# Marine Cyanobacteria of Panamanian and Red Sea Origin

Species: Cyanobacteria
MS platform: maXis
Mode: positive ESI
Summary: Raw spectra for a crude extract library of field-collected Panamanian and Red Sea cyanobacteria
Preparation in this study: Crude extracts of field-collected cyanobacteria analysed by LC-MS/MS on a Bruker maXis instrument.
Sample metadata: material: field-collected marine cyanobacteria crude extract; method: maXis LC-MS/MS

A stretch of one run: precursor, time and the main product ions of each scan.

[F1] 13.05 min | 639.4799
637.4985 10
637.4399 5
637.3164 7
636.4306 8
468.3466 9
467.3311 12
388.2261 9
356.2147 6
355.2099 21
349.1194 8
264.1171 10
244.0790 6
243.0862 18
227.0856 16
226.0759 17
225.0750 100
207.0647 26
197.0858 11
189.0537 11
181.0838 6
179.0673 29
178.0644 7
175.0440 7
163.0710 6
161.0562 16
151.0764 10
105.0700 7

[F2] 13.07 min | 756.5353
756.5363 100
754.6725 3
754.5767 3
754.4963 3
753.5611 5
753.5058 3
753.3959 3
752.6619 3
714.3751 4
713.3853 11
712.3849 33
711.3812 41
710.3619 3
697.5204 6
696.5193 10
695.3616 3
646.4272 3
644.4067 8
585.4001 8
584.3938 7
532.2902 3
473.2744 4
472.2589 5
354.2431 3
321.1568 6
320.1511 34
317.1689 4
302.1407 3
274.1420 4
258.1279 3
256.1334 7
246.1485 3
211.1121 3
201.1362 4
175.0777 3
122.0943 11

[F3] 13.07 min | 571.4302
571.4339 100
569.4988 5
569.4072 6
344.2220 6
227.2031 4

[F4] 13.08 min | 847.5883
847.5935 33
845.5941 100
844.6979 5
844.5845 29
844.5028 6
843.5806 30
785.5638 6
784.5741 8
783.5582 9
762.6038 5
671.4398 5
569.2968 8
568.2971 30
567.2957 63
566.2888 20
549.4944 5
494.2998 5
494.2655 6
433.2517 5
371.1105 4
367.2505 7
366.2413 7
349.2124 5
347.1768 8
346.1615 13
339.1134 4
323.1498 8
300.1585 5
299.0645 10
298.1805 4
292.1566 5
273.0717 5
249.1047 7
152.1064 6
122.0973 7
56.9647 6

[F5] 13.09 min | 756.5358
756.5369 100
754.5082 3
714.3827 2
713.3790 3
712.3830 13
711.3788 8
708.4907 2
698.5114 3
697.5172 7
696.5145 15
696.3375 3
645.4080 6
644.4136 10
586.3922 3
585.3981 5
584.3909 14
582.8190 2
534.2994 2
533.2892 2
473.2704 3
472.2731 4
360.1453 3
354.2470 2
338.1633 2
321.1515 8
320.1491 40
317.1723 7
303.1429 2
302.1361 6
292.1512 3
274.1445 4
256.1336 10
246.1483 4
228.1423 2
122.0973 3
118.1204 2

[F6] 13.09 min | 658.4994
658.4999 100
656.4836 10
602.4432 8
601.4423 51
550.3412 3
549.3384 27
547.3803 15
546.3777 16
544.3665 5
490.3171 9
489.3193 49
468.3363 4
467.3361 6
437.2078 9
435.2464 5
434.2515 13
432.2449 4
416.2413 3
378.1954 4
377.1927 18
355.2102 6
337.2026 3
265.0645 7
243.0829 7
226.0797 10
225.0759 94
208.0675 4
207.0646 29
197.0816 10
189.0525 7
179.0710 16
163.0719 7
162.0664 3
161.0597 14
133.0640 5

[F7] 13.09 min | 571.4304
571.4315 100
569.5068 6
569.4074 5
569.3150 7
568.8835 5
277.1917 5
274.1613 4

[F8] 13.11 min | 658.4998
658.5027 99
656.4792 7
655.5121 5
603.4523 4
602.4504 6
601.4457 24
551.3560 4
550.3458 6
549.3409 27
547.3763 7
546.3760 39
490.3228 6
489.3197 26
437.2137 12
434.2506 10
394.2351 4
377.1971 12
356.2126 3
355.2128 3
320.1973 3
317.1812 3
243.0865 10
226.0785 8
225.0760 100
207.0654 27
197.0791 6
189.0544 5
179.0706 11
161.0611 7
151.0748 5
133.0649 4

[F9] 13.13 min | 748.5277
748.5264 39
746.6553 5
745.5387 9
713.3984 6
712.3832 11
711.3773 46
710.3821 47
709.3801 100
707.4788 8
706.4756 7
705.4703 26
689.5132 10
688.5117 18
687.4854 5
646.4489 13
645.4410 9
576.3822 4
562.4001 11
511.2660 8
451.2501 5
450.2831 8
442.2789 5
354.2461 21
352.2298 10
340.2157 4
320.2012 5
320.1491 26
312.2112 5
274.1439 7
253.1968 14
251.0902 6
246.1475 5
233.0803 6
228.0879 5
211.0602 5
146.1176 5

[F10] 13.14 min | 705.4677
705.4674 52
703.5108 14
702.5385 5
663.4626 7
628.4744 6
594.4014 8
570.4171 6
556.4388 5
551.4011 5
548.4037 12
547.4258 14
546.4364 8
514.4042 10
438.2789 6
436.2797 6
432.4588 8
409.2950 8
362.1979 7
356.2502 5
355.2435 16
354.2452 100
352.2299 16
322.2191 7
320.2246 5
303.2384 5
288.1215 5
265.1745 6
236.1561 4
135.1157 5
122.1035 6

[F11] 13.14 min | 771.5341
771.5399 13
769.5709 4
768.6737 9
768.5485 4
686.4808 6
663.4678 8
421.2629 7
420.2139 5
398.2771 6
397.3038 5
386.2141 4
357.2420 4
356.2511 20
355.2473 29
354.2457 100
330.2451 4
312.8245 6
294.2278 5
264.0988 6
251.1801 4
222.0224 4
205.2126 6
119.0167 6
111.0248 6

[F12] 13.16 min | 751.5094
751.5123 100
749.5231 15
748.5273 18
712.3806 20
711.3782 39
710.3836 42
709.4864 8
709.3785 54
707.4797 32
706.4734 19
705.4671 46
696.5163 28
693.3543 9
646.4493 9
645.4454 15
644.4135 23
584.3901 21
511.2656 19
501.3164 10
472.2656 8
438.2169 8
356.2494 8
355.2466 14
354.2469 49
352.2295 15
320.2065 8
320.1511 38
302.1370 15
292.1562 10
274.1440 23
256.1328 13
254.1992 8
253.1996 30
241.2545 9
228.1351 12
146.1177 42

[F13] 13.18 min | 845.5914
845.5946 100
843.7410 3
843.6041 27
842.5734 16
787.5284 2
784.5902 5
783.5910 9
761.6084 2
732.4644 3
731.4724 4
569.3004 11
568.2981 26
567.2963 66
566.2918 20
551.2821 2
504.2361 3
503.2443 5
494.2682 3
449.2760 4
421.2420 3
407.2869 3
354.1958 2
346.1672 4
329.1467 2
323.1576 3
300.1604 3
282.2749 2
282.1531 3
218.1634 2
150.0580 2
128.1050 3

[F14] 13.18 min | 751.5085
751.5111 100
748.5339 9
747.4924 7
712.3844 10
711.3817 16
710.3826 19
709.3766 31
708.4854 5
707.4775 23
706.4719 19
705.4703 40
696.5162 7
693.3435 4
647.4496 4
645.4430 8
644.4099 7
611.4711 4
584.3982 9
512.2762 5
511.2686 6
438.2125 6
355.3083 4
355.2492 5
354.2462 45
352.2295 19
320.2000 3
320.1483 8
294.2152 4
292.1530 4
275.1457 4
256.1331 6
253.1999 14
158.0254 5
146.1174 30
111.1179 4
97.1023 4

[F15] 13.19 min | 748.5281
748.5249 16
746.5192 8
745.5292 16
711.3828 36
710.3842 33
709.3799 73
707.4791 16
706.4689 34
705.4709 100
689.5191 11
678.5947 8
646.4548 25
645.4525 21
613.4164 9
562.4136 11
530.4995 9
512.2740 9
511.2619 23
470.2354 13
438.2094 13
436.2463 10
410.2253 10
405.2610 9
356.2661 8
355.2472 10
354.2470 67
353.2317 9
352.2301 51
321.1507 9
320.1512 10
253.2009 26
251.0845 9
241.2558 12
189.0950 12
146.1176 22
109.1012 8

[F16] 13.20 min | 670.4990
670.5016 100
668.6151 7
668.4931 6
667.6065 6
667.5231 6
630.3635 5
629.3820 8
565.4175 4
559.4400 4
559.3810 7
558.3798 37
527.3946 4
497.3784 7
447.2518 5
446.2535 29
429.2447 4
428.2354 4
409.2865 6
337.2241 5
334.1295 6
296.1546 4
177.0893 10

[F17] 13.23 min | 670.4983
670.5031 100
668.6331 6
667.5537 4
559.3779 20
558.3755 35
497.3956 4
448.2498 8
447.2818 6
447.2486 4
446.2513 28
428.2367 7
338.2241 6
334.1238 14
317.1120 4
316.1159 6
177.0858 4
163.1117 5

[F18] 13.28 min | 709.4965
709.4995 50
707.4828 33
706.5297 15
706.4668 6
705.4607 6
551.4623 8
550.4703 18
486.1944 10
475.3887 7
474.3810 10
433.4497 7
432.4619 9
374.0790 6
356.2517 11
355.2445 22
354.2494 100
353.2358 6
352.2300 17
322.1980 12
321.2044 8
320.2038 7
300.2563 8
294.2289 8
240.9311 8
236.2388 7
236.1774 5
184.0992 6
144.1036 8
119.0167 14

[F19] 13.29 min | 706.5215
706.5110 25
704.8281 5
703.4885 9
594.4031 9
550.4686 15
549.4636 15
548.4561 6
548.3672 6
547.3541 7
546.4337 7
474.3130 6
436.2733 7
430.4485 6
374.0726 9
362.1973 7
356.2652 20
356.0752 6
355.2503 17
354.2475 100
353.2441 7
352.2330 34
336.2177 14
321.2081 8
320.2057 23
295.2332 6
272.3044 8
262.1491 6
236.2540 6

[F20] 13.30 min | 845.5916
845.5959 100
843.6005 11
842.5861 4
841.6732 3
784.5773 2
619.2970 3
575.4370 3
569.3091 14
568.3033 27
567.2963 72
566.3604 2
566.2922 19
565.2482 3
549.3124 2
493.2577 3
424.2614 2
413.3023 2
346.1623 4
321.1647 2
147.8664 3
97.0990 3

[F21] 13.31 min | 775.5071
775.5088 100
773.5959 15
773.4881 55
773.4102 9
772.7483 6
772.5648 18
772.4108 8
771.7098 6
663.4003 5
422.2772 6
388.2766 9
373.2032 6
355.2493 6
354.2485 13
221.0828 5
131.1030 8

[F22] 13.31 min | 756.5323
756.5339 33
754.6544 13
754.5305 70
753.5248 82
752.5188 10
712.3817 17
711.3965 15
710.4872 10
709.4821 26
708.4898 19
707.4837 45
706.4676 9
696.5278 9
647.4478 13
575.4080 10
515.3796 11
432.2545 13
430.0905 11
360.0331 8
356.2453 16
355.2514 64
354.2477 100
352.2265 9
302.1417 9
299.0642 22
281.0519 8
274.1494 10
253.2010 23
242.2538 9
239.1024 12
228.1383 11
225.0452 10
221.0870 9
149.0438 17
128.0198 8
96.0825 8

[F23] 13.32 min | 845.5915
845.5963 100
843.6045 4
843.5889 6
842.5676 2
783.5638 2
650.4776 2
572.5981 2
570.3187 3
569.3082 9
568.2991 30
567.2942 50
566.2872 24
565.2373 2
561.2297 2
504.2387 2
494.2765 3
450.2646 3
424.2848 2
422.2395 2
421.2328 2
398.2162 3
368.2944 2
367.2540 2
346.1670 2
244.1669 2
240.1035 2

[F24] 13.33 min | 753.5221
753.5247 91
751.5095 45
750.5232 7
749.5110 7
712.3982 9
711.3840 12
709.4846 8
709.3796 19
708.4886 14
707.4819 36
706.4717 11
705.4650 26
695.3502 6
645.4390 7
584.3959 5
531.4932 6
515.3638 5
512.2753 6
511.2676 16
438.2160 6
356.2473 7
355.2490 26
354.2450 100
353.2326 9
352.2314 10
320.2024 9
302.1359 6
294.2254 6
275.2915 5
254.2016 12
253.1974 43
239.0938 5
125.1330 7
119.0181 5
97.1013 7
93.0690 5

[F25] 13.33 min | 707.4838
707.4865 62
705.9305 6
705.4666 19
704.4913 5
703.4877 5
691.5663 7
641.3441 5
595.3946 5
594.4032 7
586.4393 8
551.4658 10
550.4658 25
548.4214 9
515.4180 5
495.3768 7
492.3364 7
490.4380 6
482.2731 9
473.3763 7
434.2998 5
433.2928 7
432.4541 13
380.2232 5
362.2005 7
356.2368 5
355.2519 19
354.2459 100
353.2316 9
352.2301 23
321.2020 11
320.2049 26
306.1392 6
302.1905 6
236.2347 9
236.1490 5
121.1044 7

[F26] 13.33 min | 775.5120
775.5190 100
773.5823 17
773.4910 35
773.4119 5
773.0588 9
771.5612 7
762.0964 7
664.4127 5
663.3991 13
495.3545 5
420.2557 4
376.2259 7
356.2514 13
355.2491 12
354.2462 20
265.0715 8
206.0998 7
119.0116 9

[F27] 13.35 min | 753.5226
753.5283 76
751.5116 40
749.5077 8
713.4040 7
712.3952 10
711.3879 24
710.3874 15
709.4820 7
709.3808 21
708.4862 15
707.4848 31
706.4704 15
705.4707 20
647.4525 7
645.5162 6
645.4488 13
544.3614 8
543.3832 10
511.2698 12
406.1783 9
403.2404 6
355.2498 21
354.2446 100
354.1855 7
352.2274 13
320.2564 7
320.2073 9
299.2526 7
299.0604 9
254.1999 8
253.1979 23
241.2568 7
160.0415 8
137.1319 8
119.0179 8
102.0536 10

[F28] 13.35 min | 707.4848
707.4861 50
705.7228 3
705.4637 14
704.5132 4
703.6097 7
703.4531 4
595.4037 4
594.4055 5
586.4474 4
551.4716 7
550.4584 23
548.5085 4
517.4261 5
516.4146 6
503.2373 5
482.2674 7
436.2657 7
433.2904 8
426.8405 5
357.2493 4
356.2484 7
355.2521 13
354.2445 100
353.2415 4
352.2294 17
346.3481 3
321.2034 11
320.2076 10
309.0333 5
294.2245 7
260.1308 7
254.2587 4
236.2342 7
216.1361 4
193.9828 5
122.0946 4

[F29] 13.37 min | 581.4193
581.4209 100
579.5020 3
579.4420 8
578.6723 3
578.4413 8
466.3240 3
343.2043 5
341.2126 7
313.1802 12
292.2155 3
180.1009 3
147.1267 4

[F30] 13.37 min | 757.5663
757.5693 100
755.6162 5
755.5161 9
754.5239 17
753.5267 6
712.4025 6
708.4758 5
707.4754 7
648.4642 7
646.4382 6
645.4439 16
610.9256 5
516.3884 6
515.3849 9
503.1072 6
432.2341 15
431.2486 13
430.0845 8
403.2515 5
372.1247 5
355.2511 12
354.2434 22
352.2251 8
319.1240 5
300.0543 6
299.0616 12
285.8642 6
281.0476 11
254.2028 5
247.0945 5
225.0356 7
221.0956 5
211.0900 5
203.1176 5
151.0362 6
149.0472 5

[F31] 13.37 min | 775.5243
775.5317 100
773.5867 15
773.4885 13
773.4202 4
773.2017 3
772.5554 5
772.4145 3
771.5084 3
771.4120 4
667.4053 3
665.4332 5
664.4144 7
663.4086 16
608.3476 5
552.2736 5
551.2747 4
491.2413 5
421.2628 4
420.2584 3
357.2484 3
356.2483 7
355.2418 4
354.2434 15
296.2857 4
294.2267 5
280.2064 4
265.0743 4
227.1774 3

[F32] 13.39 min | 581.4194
581.4194 100
579.6561 2
579.4517 7
579.3550 2
578.4445 4
507.2481 2
414.2480 2
397.1507 3
342.2173 2
341.2109 11
314.1787 4
313.1792 13
181.0995 3
180.1002 5

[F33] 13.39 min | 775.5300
775.5311 100
773.5830 4
773.4916 4
773.4180 7
773.0639 2
772.6099 3
772.5600 7
772.4089 3
771.4207 5
719.4731 5
717.5156 3
665.4000 4
664.4880 3
663.4036 8
655.4323 2
589.3163 4
551.2896 3
533.2568 4
523.4621 2
515.2610 5
489.3568 4
355.2569 3
354.2484 10
335.2155 4
324.1641 3
265.0677 2
203.0659 2
193.0910 4
94.0500 4

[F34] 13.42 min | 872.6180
872.6194 100
870.5938 33
869.7021 10
869.5449 16
868.5425 8
816.5669 10
815.5710 7
813.5731 11
812.6084 6
761.4907 12
760.4822 9
617.4195 6
597.3256 10
591.2610 6
588.3455 7
534.2401 8
509.3309 8
501.3184 6
456.3052 7
454.2958 18
445.2572 7
442.2817 6
440.2811 15
421.3024 6
374.1791 6
334.1611 8
324.1135 10
323.1127 30
305.1085 11
287.0887 7
279.0891 11
277.1033 10
259.0956 17
249.1033 7
247.1779 9
100.1103 8

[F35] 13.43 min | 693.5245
693.5286 100
691.6129 7
691.4606 30
691.3426 6
689.5400 6
674.5605 5
412.2601 5
409.1992 6
361.2443 8
311.2879 5
282.2724 5
141.0845 8

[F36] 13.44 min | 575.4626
575.4636 100
573.4487 24
573.3976 13
572.5345 5
572.4728 6
535.2299 3
348.2599 12
347.2534 41
345.2353 5
262.1118 4
226.0799 4

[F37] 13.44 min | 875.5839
875.5854 100
873.6224 21
872.6201 45
871.6846 5
871.5996 5
816.5637 8
815.5559 16
813.6172 5
812.6028 10
794.6147 6
763.4575 6
760.4871 8
704.4479 5
703.4338 6
597.3050 4
596.2925 6
589.3592 5
588.3496 5
532.3465 4
420.2082 6
379.1931 6
374.1884 4
362.1499 7
332.1407 7
325.1190 4
324.1171 6
323.1111 18
306.1092 4
305.0994 8
295.1096 4
290.1736 4
277.1075 9
259.0911 10
231.1017 4
204.1429 5
123.0981 5

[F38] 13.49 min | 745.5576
745.5634 100
744.0309 9
743.6439 10
743.5840 6
743.5157 10
741.9851 7
741.6057 9
709.3752 14
635.4427 9
634.4325 15
633.4316 38
591.4309 6
566.7825 7
521.3057 29
464.2436 8
460.4027 9
410.1729 14
409.1874 11
368.2595 7
356.2533 9
355.2464 10
354.2462 11
330.1393 8
320.2104 6

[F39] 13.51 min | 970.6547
970.6591 100
968.8189 7
968.5613 8
967.6683 10
967.5660 6
911.6863 11
911.6382 8
910.6318 14
859.5328 7
801.5441 5
799.5323 10
739.5037 8
532.2928 5
436.1885 6
418.1934 24
400.1706 15
382.1654 6
372.1777 9
354.1675 7
351.1100 6
309.1229 7
147.1223 6
146.1186 19
122.0905 10

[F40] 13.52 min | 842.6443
842.6430 31
840.6339 10
839.5024 9
786.5902 10
785.5889 5
783.5953 6
733.4861 11
731.5330 6
730.5148 6
674.4747 5
673.4687 6
603.3417 7
569.3040 9
568.3000 44
567.2953 100
567.1656 5
566.2905 38
564.3021 4
561.3375 8
503.2611 5
494.2666 8
493.2625 10
476.2555 7
449.2705 5
409.3036 5
368.2635 8
323.1520 8
305.1706 7
297.0977 11
279.0887 24
251.0923 5
235.0961 11
220.0651 5
219.0643 5
189.0911 6
146.1180 4
